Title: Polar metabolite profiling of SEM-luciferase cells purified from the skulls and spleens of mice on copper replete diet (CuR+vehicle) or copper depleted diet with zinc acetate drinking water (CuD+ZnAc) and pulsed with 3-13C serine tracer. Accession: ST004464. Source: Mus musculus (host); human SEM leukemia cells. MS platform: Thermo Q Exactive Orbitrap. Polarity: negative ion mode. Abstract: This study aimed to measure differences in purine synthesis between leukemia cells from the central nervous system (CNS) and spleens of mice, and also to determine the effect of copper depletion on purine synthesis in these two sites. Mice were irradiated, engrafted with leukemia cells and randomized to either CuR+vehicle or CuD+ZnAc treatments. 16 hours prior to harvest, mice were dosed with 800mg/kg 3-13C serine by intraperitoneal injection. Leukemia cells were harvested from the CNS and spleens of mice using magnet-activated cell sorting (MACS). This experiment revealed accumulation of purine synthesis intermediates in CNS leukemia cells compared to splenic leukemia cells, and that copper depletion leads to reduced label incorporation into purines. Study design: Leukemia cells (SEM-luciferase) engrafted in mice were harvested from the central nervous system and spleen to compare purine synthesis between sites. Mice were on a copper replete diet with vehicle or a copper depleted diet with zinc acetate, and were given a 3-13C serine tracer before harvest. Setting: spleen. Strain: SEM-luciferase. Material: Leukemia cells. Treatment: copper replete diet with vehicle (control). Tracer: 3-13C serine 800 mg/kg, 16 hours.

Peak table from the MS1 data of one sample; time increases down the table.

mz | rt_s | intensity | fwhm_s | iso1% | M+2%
155.035 | 752 | 1.2e5 | 36 | - | -
216.026 | 752 | 1.1e5 | 12 | - | -
341.074 | 753 | 3.7e5 | 21 | - | -
125.025 | 754 | 2.7e6 | 25 | 7 | -
315.996 | 754 | 7.9e5 | 16 | - | -
261.026 | 754 | 4.1e5 | 28 | - | -
97.030 | 754 | 3.7e5 | 32 | - | -
356.027 | 754 | 2.5e5 | 25 | - | -
415.028 | 754 | 2.0e5 | 27 | - | -
170.995 | 754 | 1.7e5 | 54 | - | -
189.125 | 754 | 1.5e5 | 12 | - | -
123.015 | 754 | 1.1e5 | 68 | - | -
185.082 | 754 | 1.1e5 | 30 | - | -
155.000 | 756 | 1.5e6 | 32 | - | -
427.055 | 756 | 1.1e6 | 32 | - | -
312.037 | 756 | 8.3e5 | 19 | - | -
169.015 | 756 | 7.8e5 | 36 | 10 | -
426.059 | 756 | 2.9e5 | 27 | - | -
175.017 | 756 | 1.6e5 | 16 | - | -
146.994 | 756 | 1.3e5 | 9 | - | -
151.052 | 756 | 1.2e5 | 34 | - | -
112.988 | 757 | 8.2e5 | 50 | - | -
115.999 | 757 | 2.0e5 | 20 | - | -
219.987 | 757 | 1.6e5 | 21 | - | -
138.965 | 757 | 1.6e5 | 18 | - | -
216.910 | 757 | 1.4e5 | 25 | - | -
323.063 | 759 | 3.4e5 | 14 | - | -
154.004 | 759 | 2.1e5 | 16 | - | -
428.059 | 759 | 2.1e5 | 20 | - | -
299.881 | 759 | 1.3e5 | 22 | - | -
247.046 | 759 | 1.2e5 | 41 | - | -
392.048 | 760 | 6.9e5 | 32 | - | -
254.992 | 760 | 4.4e5 | 11 | - | -
218.020 | 760 | 2.1e5 | 32 | - | -
175.033 | 760 | 1.8e5 | 9 | - | -
313.040 | 760 | 1.3e5 | 14 | - | -
410.915 | 760 | 1.1e5 | 15 | - | -
230.963 | 761 | 2.4e5 | 26 | - | -
353.037 | 761 | 1.4e5 | 18 | - | -
269.132 | 761 | 1.3e5 | 104 | - | -
118.009 | 761 | 1.2e5 | 59 | - | -
117.020 | 764 | 1.7e6 | 27 | - | -
133.015 | 764 | 1.4e6 | 137 | - | -
88.988 | 764 | 1.2e6 | 85 | - | -
321.047 | 764 | 4.3e5 | 18 | - | -
138.968 | 764 | 2.9e5 | 20 | - | -
131.083 | 764 | 2.6e5 | 18 | - | -
387.058 | 764 | 2.1e5 | 21 | - | -
515.090 | 764 | 2.1e5 | 26 | - | -
490.876 | 764 | 1.7e5 | 22 | - | -
265.021 | 764 | 1.5e5 | 49 | - | -
386.035 | 764 | 1.2e5 | 19 | - | -
381.032 | 764 | 1.1e5 | 12 | - | -
229.959 | 765 | 3.5e6 | 25 | - | -
337.042 | 765 | 1.9e6 | 16 | 13 | -
361.043 | 765 | 6.1e5 | 15 | - | -
185.969 | 765 | 5.0e5 | 40 | - | -
231.955 | 765 | 3.2e5 | 27 | - | -
388.946 | 765 | 3.1e5 | 28 | - | -
125.900 | 765 | 2.1e5 | 25 | - | -
426.939 | 766 | 7.3e5 | 47 | 18 | 13
248.024 | 766 | 2.6e5 | 13 | - | -
175.017 | 766 | 1.8e5 | 23 | - | -
327.858 | 767 | 1.8e5 | 21 | - | -
204.034 | 767 | 1.7e5 | 15 | - | -
191.011 | 767 | 1.3e5 | 23 | - | -
152.012 | 767 | 1.2e5 | 44 | - | -
199.025 | 767 | 1.2e5 | 42 | - | -
213.079 | 767 | 1.1e5 | 15 | - | -
579.029 | 768 | 1.7e6 | 13 | 19 | 6
479.069 | 768 | 2.2e5 | 20 | - | -
641.931 | 768 | 2.1e5 | 15 | - | -
151.040 | 768 | 1.2e5 | 7 | - | -
197.978 | 770 | 3.8e5 | 60 | - | -
451.074 | 770 | 3.0e5 | 27 | - | -
532.969 | 770 | 2.9e5 | 12 | - | -
544.455 | 770 | 1.8e5 | 13 | - | -
289.011 | 770 | 1.4e5 | 8 | - | -
567.936 | 770 | 1.4e5 | 11 | - | -
272.974 | 770 | 1.3e5 | 9 | - | -
139.052 | 770 | 1.2e5 | 54 | - | -
405.069 | 770 | 1.1e5 | 23 | - | -
197.980 | 771 | 3.4e5 | 44 | - | -
408.048 | 771 | 3.4e5 | 18 | - | -
390.033 | 771 | 2.6e5 | 35 | - | -
166.999 | 771 | 1.6e5 | 23 | - | -
289.462 | 771 | 1.6e5 | 14 | - | -
241.036 | 771 | 1.1e5 | 46 | - | -
111.009 | 772 | 2.9e6 | 26 | - | -
409.044 | 772 | 1.1e6 | 19 | 15 | -
272.472 | 772 | 8.9e5 | 14 | - | -
78.959 | 772 | 5.5e5 | 29 | - | -
349.043 | 772 | 5.4e5 | 27 | - | -
231.052 | 772 | 2.8e5 | 20 | - | -
285.026 | 772 | 2.7e5 | 25 | - | -
312.009 | 772 | 1.9e5 | 39 | - | -
586.960 | 772 | 1.1e5 | 8 | - | -
186.041 | 772 | 1.1e5 | 11 | - | -
118.023 | 772 | 1.1e5 | 48 | - | -
442.019 | 773 | 1.5e6 | 14 | 16 | -
463.988 | 773 | 6.9e5 | 14 | 29 | 16
565.937 | 773 | 6.7e5 | 13 | 24 | -
362.052 | 773 | 5.6e5 | 18 | - | -
231.015 | 774 | 3.2e5 | 20 | - | -
185.010 | 774 | 2.7e5 | 26 | - | -
98.956 | 774 | 1.3e5 | 55 | - | -
108.022 | 774 | 1.1e5 | 9 | - | -
187.966 | 775 | 6.5e5 | 14 | - | -
303.037 | 775 | 6.3e5 | 21 | - | -
208.977 | 775 | 1.7e5 | 13 | - | -
305.063 | 777 | 3.7e5 | 12 | - | -
369.009 | 777 | 1.4e5 | 12 | - | -
94.982 | 777 | 1.3e5 | 9 | - | -
245.031 | 778 | 1.8e6 | 16 | 10 | -
143.976 | 778 | 2.2e5 | 18 | - | -
154.003 | 778 | 1.4e5 | 14 | - | -
258.922 | 778 | 1.3e5 | 8 | - | -
533.079 | 779 | 1.8e5 | 30 | - | -
219.015 | 780 | 3.1e5 | 16 | - | -
130.999 | 780 | 1.1e5 | 21 | - | -
313.005 | 781 | 5.2e5 | 67 | - | -
222.041 | 781 | 1.1e5 | 43 | - | -
139.004 | 782 | 2.5e5 | 84 | - | -
390.983 | 782 | 1.6e5 | 65 | - | -
142.999 | 784 | 1.3e6 | 38 | 7 | -
215.998 | 784 | 3.2e5 | 15 | - | -
299.881 | 784 | 1.4e5 | 33 | - | -
591.086 | 784 | 1.2e5 | 18 | - | -
81.046 | 784 | 1.1e5 | 33 | - | -
124.988 | 785 | 4.0e5 | 15 | - | -
125.901 | 785 | 2.3e5 | 8 | - | -
125.036 | 785 | 1.6e5 | 77 | - | -
154.003 | 785 | 1.5e5 | 21 | - | -
337.332 | 785 | 1.2e5 | 104 | - | -
175.032 | 785 | 1.1e5 | 6 | - | -
391.034 | 786 | 5.8e5 | 36 | 16 | -
301.021 | 786 | 1.7e5 | 22 | - | -
407.029 | 786 | 1.3e5 | 28 | - | -
210.987 | 786 | 1.1e5 | 15 | - | -
175.017 | 787 | 2.2e5 | 32 | - | -
205.036 | 787 | 1.3e5 | 74 | - | -
182.046 | 787 | 1.1e5 | 29 | - | -
265.057 | 787 | 1.1e5 | 7 | - | -
179.035 | 788 | 1.2e5 | 48 | - | -
175.033 | 790 | 2.1e5 | 19 | - | -
125.900 | 790 | 2.1e5 | 8 | - | -
258.922 | 790 | 1.2e5 | 28 | - | -
297.884 | 792 | 5.6e5 | 36 | - | -
201.982 | 792 | 1.3e5 | 23 | - | -
295.886 | 793 | 7.1e5 | 37 | - | -
219.052 | 793 | 1.2e5 | 57 | - | -
370.956 | 794 | 2.0e5 | 15 | - | -
292.979 | 794 | 1.8e5 | 16 | - | -
203.020 | 794 | 1.5e5 | 91 | - | -
217.072 | 794 | 1.2e5 | 78 | - | -
238.021 | 794 | 1.1e5 | 29 | - | -
115.004 | 795 | 1.7e6 | 81 | - | -
365.038 | 795 | 2.0e5 | 16 | - | -
117.020 | 797 | 1.6e6 | 33 | - | -
142.015 | 797 | 1.1e5 | 26 | - | -
111.009 | 798 | 2.0e6 | 5 | - | -
125.900 | 798 | 2.0e5 | 13 | - | -
365.995 | 798 | 1.2e5 | 29 | - | -
367.053 | 799 | 6.0e5 | 55 | - | -
231.948 | 799 | 2.7e5 | 18 | - | -
238.977 | 799 | 1.7e5 | 153 | - | -
122.968 | 799 | 1.2e5 | 69 | - | -
233.945 | 800 | 1.1e5 | 14 | - | -
228.994 | 801 | 1.8e5 | 30 | - | -
146.018 | 801 | 1.6e5 | 68 | - | -
236.005 | 801 | 1.5e5 | 28 | - | -
226.997 | 802 | 5.1e5 | 29 | - | -
125.901 | 802 | 2.3e5 | 20 | - | -
319.032 | 804 | 3.3e5 | 27 | - | -
175.018 | 804 | 1.8e5 | 11 | - | -
162.961 | 804 | 1.5e5 | 27 | - | -
254.016 | 805 | 5.3e5 | 30 | - | -
311.881 | 805 | 1.3e5 | 41 | - | -
419.048 | 807 | 3.9e5 | 22 | - | -
110.025 | 808 | 1.8e6 | 268 | - | -
112.988 | 808 | 7.2e5 | 43 | - | -
546.977 | 808 | 2.6e5 | 22 | - | -
189.077 | 808 | 1.2e5 | 39 | - | -
427.055 | 809 | 4.5e5 | 15 | - | -
373.042 | 809 | 3.2e5 | 16 | - | -
276.988 | 809 | 1.4e5 | 48 | - | -
215.020 | 809 | 1.3e5 | 24 | - | -
178.999 | 809 | 1.2e5 | 16 | - | -
91.030 | 809 | 1.1e5 | 42 | - | -
394.993 | 809 | 1.1e5 | 36 | - | -
257.031 | 811 | 4.5e5 | 23 | - | -
239.020 | 811 | 1.2e5 | 16 | - | -
166.023 | 811 | 1.1e5 | 49 | - | -
293.998 | 811 | 1.1e5 | 17 | - | -
337.042 | 812 | 8.0e5 | 13 | 14 | -
461.058 | 812 | 1.1e5 | 23 | - | -
435.079 | 813 | 5.4e5 | 51 | 23 | -
715.946 | 813 | 3.9e5 | 15 | - | -
398.018 | 813 | 2.7e5 | 20 | - | -
408.048 | 813 | 1.2e5 | 13 | - | -
